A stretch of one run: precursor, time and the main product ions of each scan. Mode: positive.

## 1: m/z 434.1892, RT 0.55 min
mz,intensity
126.0560,10
127.0848,11
137.0457,23
169.0997,14
181.0138,7
201.0717,21
204.0712,7
228.1612,8
242.0120,8
244.0803,8
251.1074,7
261.0875,12
265.1070,9
275.0561,8
295.0615,7
323.1608,8
377.0433,9
406.1968,8
418.1747,10
432.1494,11
432.2139,9
434.1884,100

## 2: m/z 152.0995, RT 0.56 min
mz,intensity
89.0604,100
90.0609,16
93.0241,5
95.0597,5
110.0388,6
112.1110,7
114.0940,8
118.1131,10
125.0595,5
134.0947,5
135.0307,34
136.0113,4
136.0392,10
140.9580,8
146.0187,8

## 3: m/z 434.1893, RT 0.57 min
mz,intensity
85.0291,4
130.0913,6
147.1161,4
169.0982,9
173.0872,6
196.7926,5
201.0704,5
202.1120,4
206.0757,7
218.1050,5
227.1431,5
318.0599,5
321.0631,5
323.1630,14
340.1792,5
341.0096,4
370.1803,4
392.1741,10
415.1538,5
418.1403,4
432.1428,8
434.1880,100

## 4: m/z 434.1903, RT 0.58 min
mz,intensity
112.1163,2
127.0901,4
137.0421,3
138.0553,3
145.0535,3
169.0984,7
184.0666,3
184.1161,5
201.0699,5
215.1050,3
227.1184,2
251.0999,3
252.1013,3
254.1161,3
267.1825,3
272.1415,3
323.1590,5
392.1784,6
414.1443,2
414.1752,3
417.1868,3
434.1891,100

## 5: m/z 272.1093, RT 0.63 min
mz,intensity
84.0821,14
113.0968,8
116.0701,9
122.0607,11
127.0377,11
130.0853,15
139.0470,11
162.1106,9
163.0029,8
163.0988,9
181.0991,8
192.0899,10
194.1207,13
196.1499,10
219.1030,8
226.1018,12
241.0315,8
245.0217,9
254.1048,19
255.1329,19
262.0624,12
272.1109,100

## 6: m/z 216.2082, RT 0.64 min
mz,intensity
84.0821,97
101.0674,28
112.0761,25
116.0697,91
117.0766,28
118.0871,30
123.0847,19
128.1108,44
129.1133,21
130.0508,49
130.0870,28
145.0716,29
150.0340,23
162.9522,21
169.0574,26
171.1469,49
175.1229,20
189.1541,25
199.1434,24
199.1788,44
200.0937,24
216.2077,100

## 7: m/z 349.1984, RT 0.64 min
mz,intensity
128.1089,26
166.0541,10
166.1254,10
174.1126,100
215.1378,12
216.1436,16
220.1179,18
225.1221,25
227.0096,11
229.1108,23
236.1027,11
243.1282,16
263.1203,12
270.1467,12
290.1543,13
295.1581,14
303.2158,14
326.0892,11
332.1384,10
347.1331,10
347.1860,14
349.1954,80

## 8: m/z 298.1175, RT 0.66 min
mz,intensity
83.8987,5
84.9575,6
89.0408,7
111.1199,5
114.0945,6
122.0802,5
132.9595,5
140.9724,6
147.0481,6
164.1077,6
166.0730,100
167.0669,9
175.1149,6
198.0846,6
208.0934,6
216.1041,6
222.0636,6
236.1322,8
239.1398,8
246.0210,6
262.1075,8
268.1366,9

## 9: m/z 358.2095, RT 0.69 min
mz,intensity
130.0878,12
137.0754,11
138.0859,9
150.1295,9
169.0804,12
176.0588,9
177.1013,8
189.1409,9
192.1153,8
193.0346,9
197.0945,10
199.0966,9
209.1313,11
211.1435,8
229.1308,8
244.0599,10
261.0933,8
310.1816,8
312.2150,10
313.1851,14
314.1833,9
358.2070,100

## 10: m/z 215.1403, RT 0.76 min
mz,intensity
116.0708,100
117.0756,9
118.0844,12
124.0779,5
127.0482,7
127.0735,6
128.1045,8
152.0692,6
158.0234,7
161.1042,9
164.9098,6
167.0056,7
168.1148,13
169.1236,12
182.0936,8
186.0078,6
192.9974,7
198.0422,5
198.0742,6
198.1404,6
199.1841,5
215.1378,37

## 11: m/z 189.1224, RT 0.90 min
mz,intensity
83.0444,6
85.0749,5
86.0966,69
93.0715,4
116.0536,7
118.0846,21
121.9738,4
127.0809,5
132.1010,38
142.0113,5
143.0635,5
143.1193,100
145.1245,6
152.0982,4
155.0725,8
170.1127,5
173.0934,8
174.1338,6
176.0473,6
189.1233,55

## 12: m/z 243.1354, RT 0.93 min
mz,intensity
84.0483,71
87.0404,45
90.0541,34
112.0364,34
114.0622,42
129.9438,44
153.0529,35
159.1025,38
164.1057,36
169.0928,36
175.0226,34
181.1113,40
187.0560,35
188.0959,34
194.0595,40
197.1305,100
199.8972,34
201.0781,49
206.0844,48
225.1150,60
233.0390,49
241.1283,36

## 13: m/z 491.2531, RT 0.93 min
mz,intensity
105.0703,36
126.0549,53
129.1013,36
155.1143,35
168.0711,100
174.1239,33
188.1057,40
192.0027,34
219.0995,45
233.1507,43
240.1665,80
242.0969,59
269.1061,39
291.1106,64
328.0728,91
347.1375,51
361.1358,51
417.1648,63
472.1893,45
473.2385,49
476.1871,91
489.2178,64

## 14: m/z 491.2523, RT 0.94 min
mz,intensity
84.0829,10
98.0576,9
118.0891,10
126.0538,17
138.0546,20
148.0583,16
167.0795,10
184.0944,9
201.0684,9
203.1365,13
240.0881,12
240.1748,15
241.0836,10
241.1738,11
261.1456,14
269.0859,12
272.1395,9
342.1770,9
476.1875,14
489.1808,14
489.2439,10
491.2482,100

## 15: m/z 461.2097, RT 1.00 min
mz,intensity
189.1240,5
242.1003,100
243.1050,15
253.0637,14

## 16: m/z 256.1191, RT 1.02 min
mz,intensity
85.0641,10
101.1043,6
113.0531,6
123.0470,6
126.0562,15
130.0532,7
133.0895,7
144.0787,6
154.0870,6
192.0984,10
193.0959,6
198.1134,17
203.0394,7
210.1215,9
221.0776,6
224.1158,11
235.8837,6
236.1087,9
237.1232,23
240.1306,7
240.1536,6
256.1192,100

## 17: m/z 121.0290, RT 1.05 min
mz,intensity
102.0955,4
111.0111,3
121.0285,100

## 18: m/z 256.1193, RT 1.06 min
mz,intensity
86.0624,8
109.0307,13
126.0552,18
133.0948,7
137.0641,8
143.0579,7
154.1284,6
162.0983,8
168.9936,7
176.1009,7
192.0981,15
198.1198,8
206.0363,7
207.0596,7
209.0274,8
210.1154,19
237.1237,20
238.0771,14
238.1261,20
239.1159,11
239.1501,18
256.1191,100

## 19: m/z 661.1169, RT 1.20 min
mz,intensity
162.0556,11
175.1184,6
199.9994,9
208.0632,7
218.0136,16
220.0290,16
236.0204,12
238.0417,10
247.8001,9
254.0277,7
256.0471,12
264.0160,27
282.0271,56
298.1465,6
300.0309,8
416.0662,7
453.0633,100
454.0686,16
455.9702,6
471.0751,34
494.0497,7
515.0845,9

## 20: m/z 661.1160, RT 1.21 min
mz,intensity
218.0086,8
222.0006,12
236.0254,14
252.0179,10
254.0341,12
256.0508,14
264.0146,41
265.0153,7
273.0246,9
282.0281,83
283.0345,13
289.9422,7
300.0432,8
341.8747,7
453.0634,100
454.0710,21
455.0509,9
457.2101,7
458.6824,8
463.6512,8
471.0762,57
472.0823,12

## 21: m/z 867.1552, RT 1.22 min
mz,intensity
230.0418,5
236.0271,6
238.0356,7
246.0056,12
254.0506,6
264.0151,30
282.0262,20
283.0330,8
300.0399,8
440.1349,6
448.0334,5
453.0616,100
454.0559,19
471.0694,47
472.0752,8
495.4861,5
553.0860,5
554.8427,7
646.1359,6
660.1082,30
661.1176,9
706.5520,5

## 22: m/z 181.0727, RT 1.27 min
mz,intensity
86.0954,5
113.9553,3
122.0512,2
129.1017,5
131.9748,3
135.0700,4
137.0618,2
138.0424,3
138.0672,12
141.9602,2
151.0395,2
156.9749,3
157.9730,3
159.9659,4
163.0753,5
172.0983,3
173.1128,2
176.9878,2
177.9832,3
181.0718,100

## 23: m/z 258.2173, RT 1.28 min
mz,intensity
86.0982,17
89.0591,8
100.0757,17
101.0709,9
112.0767,8
122.0582,8
126.0553,11
128.1062,16
129.1078,7
154.1227,11
184.9984,9
186.0345,7
192.1081,12
193.1007,11
195.1130,12
198.1087,15
211.1166,10
216.0777,8
226.1402,8
229.0360,8
243.1320,9
258.2180,100

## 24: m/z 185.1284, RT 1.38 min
mz,intensity
98.0594,5
111.9707,5
112.0322,9
114.9710,8
121.0305,10
125.1041,11
125.9043,5
126.0491,7
126.0906,100
127.0967,5
131.9770,9
134.0981,13
141.9648,7
143.1194,8
147.1046,6
149.0160,6
162.1060,9
166.0882,6
167.0242,5
167.1250,8
181.9391,4
185.1302,90

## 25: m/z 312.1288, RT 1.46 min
mz,intensity
111.0468,9
115.0351,6
135.0602,9
177.1479,9
178.0499,6
180.0891,100
181.0687,5
181.0923,19
196.0717,6
201.0814,6
203.0556,6
204.9658,7
219.0530,10
229.0933,5
237.0624,6
253.0147,6
266.1043,8
267.1245,5
282.1372,6
293.1368,6
302.1737,6
310.1784,9

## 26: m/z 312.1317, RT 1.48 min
mz,intensity
103.0368,5
130.0868,5
131.0015,6
145.0717,6
148.1029,5
150.0922,5
167.0205,6
175.0940,6
180.0875,100
181.0906,5
182.0915,5
202.0942,6
206.0788,5
219.0505,14
237.0375,5
237.0709,8
246.1118,6
257.0300,7
260.9987,5
280.0168,8
293.1505,6
297.1586,5

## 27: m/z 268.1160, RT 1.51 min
mz,intensity
84.0812,45
121.0653,75
122.0656,82
122.0845,35
131.0001,78
137.0462,37
137.1075,53
143.0635,73
148.0959,95
149.0121,72
156.0264,37
156.0783,48
163.1069,53
176.1054,83
177.0058,100
193.0603,37
195.0192,93
197.0258,38
209.1274,47
221.1603,57
249.0933,73
258.1267,37

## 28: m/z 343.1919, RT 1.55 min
mz,intensity
110.0671,54
125.0786,57
131.0228,50
150.0511,50
155.0785,78
163.0384,59
169.0943,54
182.0795,48
185.1676,52
185.1865,59
188.1100,67
201.0194,48
209.9459,54
226.1188,52
230.1480,52
253.1607,54
256.1118,50
297.1884,100
299.1730,80
325.1641,91
341.1119,59
341.2182,52

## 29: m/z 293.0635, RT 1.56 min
mz,intensity
80.0474,8
114.0651,10
117.0418,15
126.0522,11
128.0459,9
132.0671,8
163.0515,14
174.0948,10
174.1118,9
181.0628,11
182.0533,15
183.0875,8
194.1179,8
247.1438,19
262.1501,9
274.1292,10
275.0970,9
277.1176,9
291.1094,10
291.1419,12
291.1842,9
293.0638,100

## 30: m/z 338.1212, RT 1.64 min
mz,intensity
135.0333,10
135.0810,10
143.0751,21
160.0960,9
171.1426,10
173.0607,10
185.0555,11
187.0295,12
226.0799,11
231.1657,9
241.1279,14
259.0887,11
261.1306,10
283.1046,11
292.0875,9
292.1129,21
302.1015,20
303.0503,9
305.1717,12
319.1303,9
336.1077,9
338.1183,100

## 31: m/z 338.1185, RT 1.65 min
mz,intensity
102.0428,13
110.0786,10
121.0640,17
137.1050,12
144.0486,13
151.0809,11
157.0626,10
167.0282,10
169.0151,10
178.0036,14
213.1283,16
215.0923,18
228.9233,14
246.1122,10
280.1412,10
281.1568,11
291.1145,10
292.1134,21
294.0751,21
310.1197,14
322.1615,11
338.1200,100

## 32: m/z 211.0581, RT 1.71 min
mz,intensity
83.0120,12
84.0706,8
89.0614,6
109.0397,5
113.0016,7
113.0596,6
123.0913,10
129.0766,8
132.1002,6
133.0860,7
141.1026,9
145.0996,7
161.0579,8
165.0723,8
167.0231,10
181.0271,11
188.1262,7
189.1063,9
194.1210,10
203.8764,9
205.0052,6
211.0585,100

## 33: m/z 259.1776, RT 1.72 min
mz,intensity
84.0820,14
86.0960,17
88.0382,15
112.0871,9
115.0923,9
119.0835,10
129.1009,8
134.0320,10
147.1131,10
149.0122,13
158.0928,17
165.0942,16
176.1030,8
196.1072,9
211.1505,9
214.0492,9
216.1392,9
223.0447,15
243.1733,8
247.0851,10
251.1684,13
259.1765,100

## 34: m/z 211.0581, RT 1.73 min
mz,intensity
84.0851,8
87.0429,11
104.0490,7
112.0305,13
119.0704,10
128.0645,7
129.1014,7
132.1060,12
133.0854,11
137.0206,10
153.0663,7
158.1123,8
163.0576,9
167.0683,10
172.1281,7
175.0923,7
183.1102,8
195.1202,8
197.0424,10
200.1129,14
201.0969,7
211.0572,100

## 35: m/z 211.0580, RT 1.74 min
mz,intensity
86.0968,9
119.0495,7
120.0795,9
124.0667,10
129.1026,11
133.0825,8
136.0688,7
140.1066,6
142.0484,9
147.0646,8
149.0660,7
175.0467,9
175.0942,7
178.0825,9
180.1056,9
185.0500,8
187.0054,9
193.1044,8
194.0827,9
195.1183,8
200.0481,13
211.0577,100

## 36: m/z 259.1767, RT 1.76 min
mz,intensity
86.0961,17
116.0729,11
127.0498,14
132.0998,13
141.0718,15
143.1223,9
147.1118,10
149.0152,20
156.1450,10
157.1347,10
158.0901,9
167.0232,10
175.1175,24
197.0995,14
200.0620,12
215.0480,9
224.0417,11
232.1614,9
233.0679,10
235.1317,20
242.1523,14
259.1756,100

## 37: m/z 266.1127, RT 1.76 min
mz,intensity
87.0424,13
89.0590,10
116.0721,18
117.0679,8
120.0801,11
133.0878,27
140.0701,10
150.0703,12
162.0932,14
163.0730,10
177.0040,20
220.1103,30
221.1078,11
221.1673,11
222.1188,13
222.1324,14
229.0618,9
234.1371,9
243.1152,14
249.0678,11
258.1424,9
266.1147,100

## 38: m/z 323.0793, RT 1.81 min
mz,intensity
81.0347,13
84.0490,11
84.0823,10
130.0480,11
136.0802,14
139.0376,100
146.0605,11
148.0570,10
151.0356,12
164.9822,13
166.0595,40
167.0337,11
181.8853,12
199.1755,12
209.1085,10
246.9914,16
261.0488,17
262.0911,11
262.1342,16
283.0806,11
305.0673,19
315.6693,11

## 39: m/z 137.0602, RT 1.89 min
mz,intensity
90.0367,7
91.0549,12
122.0377,5
125.0024,8
126.9718,10
137.0579,100

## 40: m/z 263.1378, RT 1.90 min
mz,intensity
120.0807,6
261.1309,100
263.1360,40

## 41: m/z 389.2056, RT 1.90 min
mz,intensity
111.0420,7
127.0369,12
137.0233,6
138.1020,7
141.0649,8
183.1503,8
186.1559,8
223.0768,7
239.0679,7
240.1256,11
276.1581,10
297.1915,22
300.6945,7
337.0674,8
343.1933,17
346.1445,7
350.1384,7
360.0445,8
369.1833,7
371.1841,10
387.2145,9
389.2008,100

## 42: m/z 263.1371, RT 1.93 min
mz,intensity
261.1314,100
263.1356,27

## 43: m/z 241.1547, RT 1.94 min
mz,intensity
89.0595,100
90.0632,47
91.0649,8
133.0851,20
134.0892,61
135.0938,5
151.0948,4
152.1006,4
177.1113,5
178.1160,19
194.1393,7
239.1537,8

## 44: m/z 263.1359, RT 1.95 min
mz,intensity
261.1314,100
263.1360,26

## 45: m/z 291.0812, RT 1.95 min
mz,intensity
93.0510,10
126.0942,9
127.0400,17
131.0965,9
139.0414,7
143.1192,8
147.0383,8
156.0648,9
161.0715,9
177.0848,9
209.1119,9
212.0631,7
217.0854,8
217.1156,8
226.1401,9
229.1139,8
243.0582,8
249.0444,10
255.1100,10
282.1393,9
289.0903,75
291.0830,100

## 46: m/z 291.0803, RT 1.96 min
mz,intensity
84.0833,13
88.9923,9
119.0781,9
121.0640,10
124.0502,9
129.1064,9
136.0739,9
155.0843,13
171.1123,10
177.0442,14
179.0922,12
195.0437,12
212.0553,10
215.0837,14
217.0129,9
220.0707,9
231.0833,15
245.1281,10
246.1322,11
256.0822,11
289.0892,62
291.0836,100

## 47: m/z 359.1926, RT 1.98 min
mz,intensity
86.0971,2
105.0337,1
155.1167,1
180.0660,1
199.1799,1
227.1743,1
242.1526,1
249.1705,2
267.1831,9
268.1845,2
295.1754,6
313.1391,1
313.1862,20
314.1883,3
359.1933,100

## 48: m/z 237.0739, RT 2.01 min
mz,intensity
84.0843,3
86.0982,10
87.0446,3
96.0780,3
120.0823,4
121.0349,5
123.0527,3
129.1089,5
131.0890,4
143.0759,4
147.0848,3
184.0765,4
191.1125,3
191.1415,4
193.1353,7
202.0920,3
210.0512,3
221.1283,4
229.1096,3
231.1338,3
235.1443,6
237.0725,100

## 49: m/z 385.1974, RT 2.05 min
mz,intensity
105.0345,2
129.1047,1
156.0755,2
162.0547,2
191.1164,10
192.1201,2
209.1311,2
211.1133,2
237.1256,15
238.1272,5
255.1347,3
266.1363,2
277.1270,2
293.1856,4
325.1988,2
334.2107,2
339.1933,21
340.1952,6
341.1962,2
383.0964,2
383.1899,3
385.1969,100

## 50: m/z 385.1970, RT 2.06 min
mz,intensity
116.0718,2
130.0874,1
156.0728,1
164.1134,1
191.1183,8
192.1207,3
211.1059,1
212.1363,1
219.0640,1
219.1166,1
237.1232,9
238.1215,1
252.0883,2
255.1357,2
329.1534,1
339.1939,13
340.1928,4
341.1806,1
342.4135,1
383.1570,2
383.2274,1
385.1971,100

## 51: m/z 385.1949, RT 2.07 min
mz,intensity
84.0832,3
144.9515,2
150.0870,4
162.0486,3
168.1050,3
174.0884,3
191.1179,13
205.0650,4
219.1189,2
237.1223,21
238.1269,4
255.1308,8
293.1838,4
295.2012,3
319.0827,2
339.1943,16
340.1977,4
366.1155,2
367.1978,5
378.6879,3
383.2247,6
385.1965,100

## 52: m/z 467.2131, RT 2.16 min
mz,intensity
116.0667,9
120.0813,7
147.0787,7
154.0382,7
162.0552,9
188.0732,9
189.1059,7
193.1303,6
205.0620,6
219.0308,7
260.0928,7
261.0853,11
272.1784,7
278.1242,7
303.1269,7
305.1686,13
353.1947,6
364.0513,10
366.1772,7
465.1393,69
465.2594,7
467.2108,100

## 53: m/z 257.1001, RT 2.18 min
mz,intensity
86.0965,3
89.0589,5
130.0687,4
138.0620,3
160.0974,4
167.0799,5
193.0857,9
194.0762,4
195.0885,5
198.0651,4
211.0977,3
213.0819,3
235.0469,6
235.8644,4
236.0534,3
238.0955,5
240.1415,4
241.0749,4
244.1000,6
249.1540,3
255.1851,3
257.0992,100

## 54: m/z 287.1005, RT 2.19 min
mz,intensity
84.0811,8
86.0965,13
89.0592,6
91.0640,8
98.0625,5
116.0693,7
130.0868,8
131.0840,6
135.0918,5
144.1024,12
149.0153,5
161.0644,6
161.0944,5
172.0815,7
175.1163,12
189.1279,6
193.1267,6
223.1422,7
253.1343,5
270.0718,12
285.1732,8
287.0981,100

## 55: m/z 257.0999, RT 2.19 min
mz,intensity
82.0634,7
91.0539,9
99.0575,10
116.0685,9
129.0989,8
130.0796,8
133.0865,11
137.1046,8
168.0774,7
169.0850,9
169.1362,8
184.1076,10
197.0936,7
211.1084,7
211.1475,9
226.1323,8
235.0948,11
236.1488,10
238.1133,8
239.0726,8
240.1246,8
257.0998,100

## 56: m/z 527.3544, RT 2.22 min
mz,intensity
86.0958,24
116.0728,6
120.0797,6
133.0839,5
197.0551,4
202.0834,5
231.1094,8
245.1885,100
246.1883,11
265.1426,4
266.1163,5
269.1271,6
276.0974,6
283.1699,15
313.1154,5
323.1562,4
364.1186,4
410.2081,5
483.3191,4
507.2359,6
524.7125,6
525.2048,6

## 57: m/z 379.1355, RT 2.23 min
mz,intensity
116.0703,20
120.0801,21
136.0746,20
181.0549,13
216.0858,74
217.0927,19
230.1120,13
234.1255,19
240.0835,25
246.1006,61
262.1205,19
263.1555,14
284.1308,14
286.0937,52
315.1157,14
335.0938,31
361.1366,25
362.1791,16
377.0832,13
377.1335,22
377.2004,17
379.1382,100

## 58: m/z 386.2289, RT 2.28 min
mz,intensity
110.0746,6
134.0894,6
136.0772,7
148.0651,6
156.0763,10
160.0948,12
161.0959,5
191.1177,13
209.1327,7
247.1087,5
247.1452,6
275.1742,18
276.1784,6
293.1877,5
321.1818,18
323.1812,6
339.1923,15
340.2210,19
368.1559,6
381.0569,8
384.2115,7
386.2271,100

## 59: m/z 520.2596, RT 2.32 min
mz,intensity
84.0832,12
89.0588,32
90.0641,14
133.0856,28
197.1396,14
217.0745,16
227.1486,12
262.0784,14
315.1517,13
319.1080,12
327.2023,100
328.2055,43
341.1869,12
349.1803,58
393.2140,13
476.2487,13
504.2416,12
517.2533,15
518.2191,25
518.2556,18
518.2894,18
520.2642,55

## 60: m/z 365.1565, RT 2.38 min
mz,intensity
120.0831,3
305.1576,5
363.1609,50
365.1580,100

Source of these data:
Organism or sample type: Homo sapiens
MS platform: maXis impact HD
Method: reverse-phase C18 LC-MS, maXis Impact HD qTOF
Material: stool (fecal swab)
Extract: 90% ethanol-water
Title: American Gut Phase 1 - Metabolomics
